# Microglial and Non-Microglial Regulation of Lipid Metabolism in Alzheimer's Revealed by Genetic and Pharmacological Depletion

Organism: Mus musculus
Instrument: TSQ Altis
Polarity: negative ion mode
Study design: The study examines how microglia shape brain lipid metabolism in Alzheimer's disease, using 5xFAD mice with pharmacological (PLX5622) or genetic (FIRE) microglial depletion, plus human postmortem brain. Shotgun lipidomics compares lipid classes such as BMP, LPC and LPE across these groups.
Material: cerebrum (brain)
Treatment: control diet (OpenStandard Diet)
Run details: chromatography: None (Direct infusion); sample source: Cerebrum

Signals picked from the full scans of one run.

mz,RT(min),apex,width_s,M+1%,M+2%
932.6,0.27,1.2e4,3,-,-
949.5,0.27,1.1e4,6,-,-
571.0,0.27,1.1e4,5,-,-
970.9,0.27,1.1e4,9,-,-
755.3,0.27,1.1e4,4,-,-
758.0,0.27,1.0e4,4,-,-
705.0,0.27,6.6e3,2,-,-
993.5,0.27,5.3e3,2,-,-
537.5,0.28,9.7e3,5,-,-
594.4,0.28,9.5e3,4,-,-
706.7,0.28,9.1e3,3,-,-
655.5,0.28,1.1e4,3,-,-
803.7,0.28,1.1e4,4,-,-
597.4,0.28,1.0e4,3,-,-
643.6,0.28,9.6e3,5,-,-
898.9,0.28,7.8e3,3,-,-
573.7,0.28,4.1e3,3,-,-
692.4,0.29,1.3e4,3,-,-
537.8,0.29,1.1e4,6,-,-
973.6,0.29,1.0e4,4,84,-
662.6,0.29,9.2e3,6,-,-
931.8,0.29,8.5e3,3,-,-
782.3,0.30,1.2e4,4,-,-
636.4,0.30,1.1e4,2,-,-
608.8,0.30,1.0e4,3,-,-
695.5,0.30,9.3e3,6,-,-
828.4,0.30,9.1e3,4,-,-
572.2,0.30,4.6e3,3,-,-
682.6,0.31,1.2e4,4,-,-
583.7,0.31,1.2e4,5,-,-
753.3,0.31,9.8e3,5,-,-
705.2,0.31,9.0e3,2,-,-
977.8,0.31,5.6e3,5,-,-
564.9,0.32,1.1e4,4,-,-
565.6,0.32,1.1e4,2,-,-
932.8,0.32,1.0e4,3,-,-
799.6,0.32,9.2e3,4,-,-
630.6,0.32,6.2e3,5,-,-
929.9,0.32,6.1e3,4,-,-
577.5,0.32,5.9e3,4,-,-
706.1,0.33,1.2e4,3,-,-
645.5,0.33,1.2e4,4,-,-
952.9,0.33,1.1e4,6,-,-
681.9,0.33,7.5e3,3,-,-
621.7,0.33,7.3e3,2,-,-
659.8,0.33,7.2e3,3,-,-
672.7,0.33,6.5e3,3,-,-
516.6,0.33,1.3e4,4,-,-
715.8,0.33,1.2e4,4,-,-
646.5,0.33,1.1e4,2,-,-
697.5,0.33,1.0e4,4,-,-
574.3,0.33,1.0e4,4,-,-
999.5,0.33,9.7e3,2,-,-
869.2,0.33,9.4e3,3,-,-
585.4,0.33,9.4e3,3,-,-
610.7,0.33,9.0e3,3,-,-
869.8,0.34,1.3e4,3,-,-
508.6,0.34,1.2e4,5,-,-
636.0,0.34,1.1e4,3,-,-
691.3,0.34,1.1e4,6,-,-
552.8,0.34,9.9e3,5,-,-
939.6,0.34,8.9e3,10,-,-
704.1,0.34,7.3e3,2,-,-
622.4,0.34,6.8e3,5,-,-
760.0,0.35,1.3e4,5,-,-
917.8,0.35,1.3e4,4,-,-
698.8,0.35,1.1e4,3,-,-
663.8,0.35,9.2e3,6,-,-
691.8,0.35,6.2e3,6,-,-
944.7,0.36,1.3e4,6,-,-
927.1,0.36,1.2e4,4,-,-
847.6,0.36,9.7e3,4,-,-
872.1,0.37,1.2e4,4,-,-
646.8,0.38,1.1e4,6,-,-
914.8,0.38,1.1e4,3,-,-
942.3,0.38,9.3e3,10,-,-
935.6,0.38,9.0e3,3,-,-
703.2,0.38,1.1e4,4,-,-
975.5,0.38,9.1e3,3,-,-
928.6,0.38,8.9e3,4,-,-
649.8,0.39,1.3e4,4,-,-
698.3,0.39,1.2e4,5,-,-
785.5,0.39,1.2e4,5,-,-
955.2,0.39,9.6e3,4,-,-
981.8,0.39,8.6e3,3,-,-
669.1,0.40,1.2e4,4,-,-
963.7,0.41,1.2e4,2,-,-
981.4,0.41,1.1e4,4,-,-
690.3,0.41,9.8e3,4,-,-
937.7,0.41,9.4e3,2,-,-
741.2,0.42,1.3e4,4,-,-
913.3,0.42,1.2e4,6,22,-
691.2,0.42,8.7e3,4,-,-
664.4,0.42,7.8e3,2,-,-
915.2,0.43,1.1e4,4,-,-
630.2,0.43,1.2e4,2,-,-
722.2,0.43,1.0e4,3,-,-
695.6,0.43,1.0e4,3,-,-
899.4,0.44,1.2e4,6,-,-
596.6,0.44,1.1e4,4,-,-
699.3,0.44,6.2e3,4,-,-
625.9,0.46,1.3e4,2,-,-
913.5,0.46,1.1e4,3,-,-
756.0,0.46,9.1e3,4,-,-
692.6,0.47,1.1e4,6,-,-
869.5,0.47,7.8e3,7,-,-
714.4,0.48,9.4e3,3,-,-
639.5,0.49,1.1e4,3,-,-
